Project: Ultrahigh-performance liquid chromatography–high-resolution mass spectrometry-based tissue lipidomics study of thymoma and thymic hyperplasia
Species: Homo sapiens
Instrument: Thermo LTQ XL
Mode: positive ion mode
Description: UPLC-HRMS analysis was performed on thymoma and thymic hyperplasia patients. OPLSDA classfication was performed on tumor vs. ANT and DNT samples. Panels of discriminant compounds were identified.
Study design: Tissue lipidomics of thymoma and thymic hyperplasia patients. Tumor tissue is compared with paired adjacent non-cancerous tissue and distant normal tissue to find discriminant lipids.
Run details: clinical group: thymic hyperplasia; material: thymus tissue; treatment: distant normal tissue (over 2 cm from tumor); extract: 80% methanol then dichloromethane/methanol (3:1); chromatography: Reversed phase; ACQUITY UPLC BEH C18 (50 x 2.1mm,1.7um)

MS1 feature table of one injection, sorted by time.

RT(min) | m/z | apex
0.87 | 342.372 | 2.8e4
0.87 | 977.559 | 2.0e4
0.87 | 484.279 | 1.6e4
0.87 | 516.247 | 1.6e4
0.87 | 337.273 | 1.6e4
0.87 | 692.491 | 1.5e4
0.87 | 648.465 | 1.4e4
0.87 | 454.373 | 1.1e4
0.87 | 287.222 | 1.1e4
0.87 | 820.599 | 8.3e3
0.87 | 304.300 | 7.3e3
0.87 | 479.508 | 6.4e3
0.89 | 458.347 | 7.1e4
0.89 | 106.177 | 5.6e4
0.89 | 502.315 | 4.5e4
0.89 | 479.306 | 4.0e4
0.89 | 502.267 | 3.3e4
0.89 | 548.254 | 2.9e4
0.89 | 520.314 | 2.8e4
0.89 | 507.327 | 2.6e4
0.89 | 119.574 | 2.5e4
0.89 | 298.346 | 2.5e4
0.89 | 523.301 | 2.4e4
0.89 | 506.286 | 1.4e4
0.89 | 463.302 | 1.2e4
0.89 | 776.571 | 1.2e4
0.89 | 198.699 | 9.1e3
0.89 | 410.346 | 8.0e3
0.89 | 119.825 | 7.1e3
0.89 | 562.242 | 6.9e3
0.89 | 196.892 | 6.1e3
0.90 | 400.377 | 7.3e4
0.90 | 644.491 | 3.1e4
0.90 | 196.811 | 3.0e4
0.90 | 688.517 | 2.3e4
0.90 | 414.320 | 2.3e4
0.90 | 679.214 | 2.1e4
0.90 | 198.695 | 1.8e4
0.90 | 732.544 | 1.5e4
0.90 | 520.265 | 1.4e4
0.90 | 442.351 | 1.3e4
0.90 | 604.439 | 1.3e4
0.90 | 550.444 | 1.1e4
0.90 | 320.258 | 9.2e3
0.90 | 617.835 | 8.7e3
0.90 | 548.296 | 8.4e3
0.90 | 1024.637 | 7.2e3
0.90 | 223.061 | 7.0e3
0.90 | 366.321 | 6.8e3
0.92 | 524.296 | 6.8e4
0.92 | 286.310 | 6.2e4
0.92 | 600.466 | 4.6e4
0.92 | 530.345 | 2.1e4
0.92 | 501.086 | 1.4e4
0.92 | 370.294 | 1.3e4
0.92 | 999.648 | 1.3e4
0.92 | 460.279 | 1.2e4
0.92 | 445.117 | 1.1e4
0.92 | 146.165 | 1.1e4
0.92 | 322.294 | 8.7e3
0.92 | 577.368 | 8.6e3
0.92 | 466.291 | 6.6e3
0.92 | 398.326 | 5.6e3
0.92 | 516.388 | 5.2e3
0.93 | 556.439 | 6.2e4
0.93 | 449.361 | 3.4e4
0.93 | 973.621 | 2.4e4
0.93 | 1031.604 | 1.6e4
0.93 | 494.419 | 1.6e4
0.93 | 399.393 | 1.6e4
0.93 | 706.205 | 1.1e4
0.93 | 526.407 | 6.5e3
0.93 | 431.351 | 6.1e3
0.93 | 702.533 | 6.1e3
0.93 | 274.266 | 5.1e3
0.95 | 1007.607 | 5.1e4
0.95 | 352.320 | 3.3e4
0.95 | 999.632 | 2.6e4
0.95 | 353.352 | 1.6e4
0.95 | 371.362 | 1.4e4
0.95 | 1025.653 | 1.2e4
0.95 | 336.325 | 1.0e4
0.95 | 1033.623 | 1.0e4
0.95 | 635.156 | 8.5e3
0.95 | 654.329 | 7.6e3
0.95 | 452.372 | 7.3e3
0.95 | 647.152 | 6.5e3
0.95 | 648.163 | 4.8e3
0.96 | 278.248 | 6.7e4
0.96 | 664.159 | 3.1e4
0.96 | 958.594 | 2.4e4
0.96 | 983.604 | 2.0e4
0.96 | 429.404 | 1.7e4
0.96 | 614.481 | 1.5e4
0.96 | 397.378 | 1.4e4
0.96 | 504.340 | 1.3e4
0.96 | 675.223 | 1.2e4
0.96 | 1059.637 | 1.2e4
0.96 | 295.274 | 1.1e4
0.96 | 552.304 | 1.1e4
0.96 | 228.232 | 1.1e4
0.96 | 658.508 | 1.1e4
0.96 | 344.315 | 9.5e3
0.96 | 399.357 | 9.3e3
0.96 | 303.231 | 6.8e3
0.96 | 348.288 | 6.8e3
0.96 | 130.590 | 6.5e3
0.96 | 339.336 | 5.9e3
0.96 | 681.162 | 5.3e3
0.96 | 594.375 | 5.1e3
0.96 | 492.307 | 4.9e3
0.96 | 122.125 | 4.2e3
0.98 | 1009.622 | 5.9e4
0.98 | 678.211 | 5.3e4
0.98 | 1001.655 | 2.5e4
0.98 | 570.455 | 2.2e4
0.98 | 311.305 | 1.3e4
0.98 | 312.325 | 1.2e4
0.98 | 654.130 | 1.0e4
0.98 | 339.289 | 9.6e3
0.98 | 523.339 | 6.1e3
0.98 | 274.282 | 5.3e3
0.99 | 380.336 | 6.5e4
0.99 | 534.449 | 3.3e4
0.99 | 526.429 | 3.0e4
0.99 | 384.346 | 2.4e4
0.99 | 975.638 | 2.2e4
0.99 | 550.269 | 2.1e4
0.99 | 933.590 | 1.2e4
0.99 | 452.392 | 1.1e4
0.99 | 120.078 | 1.0e4
0.99 | 297.082 | 1.0e4
0.99 | 408.367 | 8.9e3
0.99 | 314.268 | 8.7e3
0.99 | 429.317 | 7.6e3
0.99 | 462.292 | 7.3e3
0.99 | 374.165 | 6.4e3
0.99 | 663.151 | 5.0e3
0.99 | 364.341 | 4.8e3
0.99 | 223.148 | 4.5e3
0.99 | 692.152 | 4.1e3
1.01 | 350.305 | 1.5e4
1.01 | 492.402 | 1.3e4
1.01 | 985.620 | 1.2e4
1.01 | 446.419 | 1.1e4
1.01 | 447.346 | 9.3e3
1.01 | 556.337 | 9.0e3
1.01 | 518.263 | 5.8e3
1.02 | 322.274 | 4.0e4
1.02 | 254.248 | 3.5e4
1.02 | 482.403 | 2.6e4
1.02 | 501.332 | 2.4e4
1.02 | 336.310 | 2.3e4
1.02 | 920.481 | 2.1e4
1.02 | 480.334 | 1.9e4
1.02 | 533.502 | 1.6e4
1.02 | 284.294 | 1.5e4
1.02 | 305.247 | 1.5e4
1.02 | 480.236 | 6.8e3
1.02 | 409.341 | 6.4e3
1.02 | 488.393 | 6.1e3
1.04 | 312.362 | 5.3e4
1.04 | 438.378 | 3.7e4
1.04 | 292.284 | 2.1e4
1.04 | 480.343 | 1.4e4
1.04 | 328.320 | 1.2e4
1.04 | 275.258 | 7.7e3
1.04 | 385.349 | 6.9e3
1.04 | 533.429 | 6.5e3
1.04 | 369.310 | 6.3e3
1.04 | 443.332 | 5.5e3
1.04 | 468.307 | 5.2e3
1.04 | 406.328 | 4.7e3
1.04 | 520.350 | 3.9e3
1.04 | 396.310 | 3.6e3
1.06 | 394.351 | 2.5e4
1.06 | 263.237 | 2.2e4
1.06 | 437.192 | 9.5e3
1.06 | 378.299 | 7.0e3
1.06 | 804.601 | 6.6e3
1.06 | 198.702 | 5.2e3
1.06 | 425.246 | 4.2e3
1.07 | 650.437 | 1.1e4
1.07 | 895.429 | 9.5e3
1.07 | 318.219 | 9.5e3
1.07 | 581.499 | 8.4e3
1.07 | 760.575 | 7.1e3
1.07 | 470.340 | 7.1e3
1.07 | 372.310 | 6.8e3
1.07 | 338.341 | 5.8e3
1.07 | 583.321 | 4.9e3
1.07 | 661.544 | 4.3e3
1.07 | 539.143 | 4.2e3
1.09 | 672.523 | 1.5e4
1.09 | 537.147 | 1.4e4
1.09 | 364.215 | 1.3e4
1.09 | 371.362 | 1.3e4
1.09 | 716.549 | 1.2e4
1.09 | 371.100 | 1.2e4
1.09 | 369.383 | 1.1e4
1.09 | 307.226 | 9.8e3
1.09 | 618.358 | 7.4e3
1.09 | 510.353 | 6.6e3
1.09 | 601.331 | 5.9e3
1.09 | 442.345 | 4.5e3
1.09 | 558.165 | 4.5e3
1.09 | 105.042 | 4.2e3
1.10 | 532.338 | 3.5e4
1.10 | 438.296 | 3.0e4
1.10 | 350.326 | 2.7e4
1.10 | 482.358 | 1.8e4
1.10 | 456.288 | 1.3e4
1.10 | 408.292 | 7.5e3
1.10 | 533.278 | 6.9e3
1.10 | 256.176 | 5.2e3
1.10 | 298.347 | 4.8e3
1.10 | 292.263 | 4.8e3
1.10 | 231.116 | 4.4e3
1.10 | 388.393 | 4.4e3
1.10 | 432.202 | 3.6e3
1.12 | 428.372 | 4.5e4
1.12 | 526.312 | 3.8e4
1.12 | 354.336 | 2.5e4
1.12 | 808.567 | 1.9e4
1.12 | 628.497 | 1.9e4
1.12 | 508.374 | 1.3e4
1.12 | 689.491 | 8.6e3
1.12 | 234.221 | 7.6e3
1.12 | 464.312 | 6.5e3
1.12 | 834.584 | 5.3e3
1.12 | 733.514 | 5.1e3
1.14 | 558.354 | 2.5e4
1.14 | 139.122 | 1.9e4
1.14 | 399.393 | 1.4e4
1.14 | 667.481 | 9.7e3
1.14 | 143.154 | 8.1e3
1.14 | 711.502 | 7.8e3
1.14 | 185.164 | 5.6e3
1.14 | 194.060 | 4.9e3
1.14 | 127.122 | 4.5e3
1.14 | 141.113 | 4.2e3
1.14 | 172.115 | 3.7e3
1.14 | 306.300 | 3.6e3
1.14 | 189.096 | 3.6e3
1.15 | 115.122 | 6.3e4
1.15 | 186.043 | 4.7e4
1.15 | 311.013 | 4.4e4
1.15 | 145.169 | 3.9e4
1.15 | 436.341 | 3.0e4
1.15 | 584.471 | 2.7e4
1.15 | 116.143 | 2.0e4
1.15 | 117.138 | 1.6e4
1.15 | 645.463 | 1.3e4
1.15 | 162.112 | 1.2e4
1.15 | 667.474 | 7.0e3
1.15 | 324.216 | 6.1e3
1.15 | 171.991 | 3.6e3
1.17 | 167.012 | 4.5e4
1.17 | 540.445 | 3.2e4
1.17 | 250.956 | 1.8e4
1.17 | 535.518 | 1.7e4
1.17 | 125.107 | 1.6e4
1.17 | 354.311 | 1.5e4
1.17 | 452.393 | 1.4e4
1.17 | 125.986 | 1.4e4
1.17 | 601.437 | 1.4e4
1.17 | 623.450 | 1.4e4
1.17 | 550.384 | 1.0e4
1.17 | 157.133 | 6.1e3
1.17 | 948.044 | 5.3e3
1.17 | 134.986 | 4.5e3
1.19 | 511.519 | 6.4e4
1.19 | 496.419 | 2.5e4
1.19 | 374.362 | 1.7e4
1.19 | 422.346 | 1.4e4
1.19 | 579.425 | 1.1e4
1.19 | 393.205 | 7.2e3
1.19 | 557.412 | 6.2e3
1.19 | 270.315 | 5.1e3
1.19 | 622.406 | 4.1e3
1.20 | 561.534 | 4.2e4
1.20 | 326.305 | 1.9e4
1.20 | 273.290 | 1.9e4
1.20 | 506.419 | 1.7e4
1.20 | 372.346 | 6.2e3
1.20 | 447.346 | 5.5e3
1.20 | 474.356 | 3.9e3
1.20 | 339.336 | 3.7e3
1.22 | 371.101 | 6.9e4
1.22 | 230.248 | 2.1e4
1.22 | 423.429 | 1.3e4
1.22 | 372.099 | 9.9e3
1.22 | 449.182 | 7.8e3
1.22 | 597.512 | 7.4e3
1.22 | 274.267 | 6.9e3
1.22 | 373.097 | 5.3e3
1.22 | 535.398 | 4.4e3
1.22 | 1096.791 | 3.8e3
1.22 | 482.151 | 3.6e3
1.24 | 710.570 | 6.3e4
1.24 | 282.271 | 2.7e4
1.24 | 620.165 | 1.5e4
1.24 | 434.217 | 9.8e3
1.24 | 438.238 | 9.4e3
1.24 | 631.523 | 8.7e3
1.24 | 450.181 | 7.1e3
1.24 | 431.158 | 7.0e3
1.24 | 276.281 | 6.4e3
1.24 | 246.243 | 5.0e3
1.24 | 425.372 | 4.3e3
1.24 | 1001.654 | 3.6e3
1.24 | 453.397 | 3.6e3
1.25 | 665.575 | 7.1e4
1.25 | 996.760 | 4.4e4
1.25 | 715.488 | 3.3e4
1.25 | 647.501 | 3.0e4
1.25 | 458.304 | 2.0e4
1.25 | 679.518 | 1.8e4
1.25 | 196.813 | 1.6e4
1.25 | 928.772 | 1.6e4
1.25 | 408.367 | 1.2e4
1.25 | 532.226 | 1.2e4
1.25 | 785.502 | 1.1e4
1.25 | 693.569 | 8.7e3
1.25 | 912.797 | 7.6e3
1.25 | 140.889 | 6.8e3
1.25 | 428.408 | 6.0e3
1.25 | 410.245 | 6.0e3
1.25 | 619.611 | 5.9e3
1.25 | 1052.764 | 5.6e3
1.25 | 707.623 | 5.4e3
1.25 | 398.434 | 5.4e3
1.25 | 504.231 | 4.6e3
1.25 | 122.081 | 4.2e3
1.25 | 981.787 | 4.0e3
1.25 | 196.733 | 4.0e3
1.27 | 105.042 | 6.2e4
1.27 | 366.231 | 3.6e4
1.27 | 918.743 | 1.6e4
1.27 | 651.522 | 1.5e4
1.27 | 863.793 | 1.4e4
1.27 | 564.569 | 1.3e4
1.27 | 437.192 | 1.2e4
1.27 | 444.361 | 1.0e4
1.27 | 354.299 | 8.8e3
1.27 | 583.024 | 7.5e3
1.27 | 1031.776 | 7.4e3
1.27 | 944.802 | 6.6e3
1.27 | 1139.540 | 5.8e3
1.27 | 943.798 | 5.1e3
1.27 | 637.472 | 5.0e3
1.27 | 1008.742 | 4.9e3
1.27 | 241.359 | 4.9e3
1.27 | 452.291 | 4.9e3
1.27 | 611.248 | 4.9e3
1.29 | 320.234 | 3.7e4
1.29 | 534.354 | 2.4e4
1.29 | 723.157 | 1.6e4
1.29 | 196.810 | 1.6e4
1.29 | 380.315 | 1.5e4
1.29 | 963.789 | 1.3e4
1.29 | 927.419 | 1.1e4
1.29 | 198.697 | 1.1e4
1.29 | 813.496 | 8.6e3
1.29 | 794.777 | 8.1e3
1.29 | 453.166 | 7.3e3
1.29 | 895.452 | 6.1e3
1.29 | 582.522 | 5.9e3
1.29 | 236.167 | 5.1e3
1.29 | 636.512 | 4.2e3
1.29 | 798.484 | 4.1e3
1.29 | 189.102 | 4.1e3
1.30 | 619.161 | 4.4e4
1.30 | 563.531 | 3.3e4
1.30 | 386.325 | 1.5e4
1.30 | 282.292 | 1.4e4
1.30 | 563.595 | 1.1e4
1.30 | 635.156 | 7.2e3
1.30 | 704.501 | 7.1e3
1.30 | 282.298 | 7.0e3
1.30 | 304.254 | 6.9e3
1.30 | 283.288 | 5.4e3
1.30 | 398.362 | 5.3e3
1.30 | 678.580 | 5.3e3
1.30 | 304.266 | 5.0e3
1.30 | 299.297 | 3.9e3
1.32 | 408.307 | 6.5e4
1.32 | 682.518 | 3.9e4
1.32 | 147.112 | 3.5e4
1.32 | 353.265 | 2.8e4
1.32 | 686.570 | 2.1e4
1.32 | 634.535 | 1.6e4
1.32 | 966.789 | 1.2e4
1.32 | 273.493 | 1.1e4
1.32 | 667.596 | 9.5e3
1.32 | 424.281 | 9.4e3
1.32 | 696.505 | 8.7e3
1.32 | 920.685 | 8.0e3
1.32 | 948.429 | 7.8e3
1.32 | 747.658 | 6.1e3
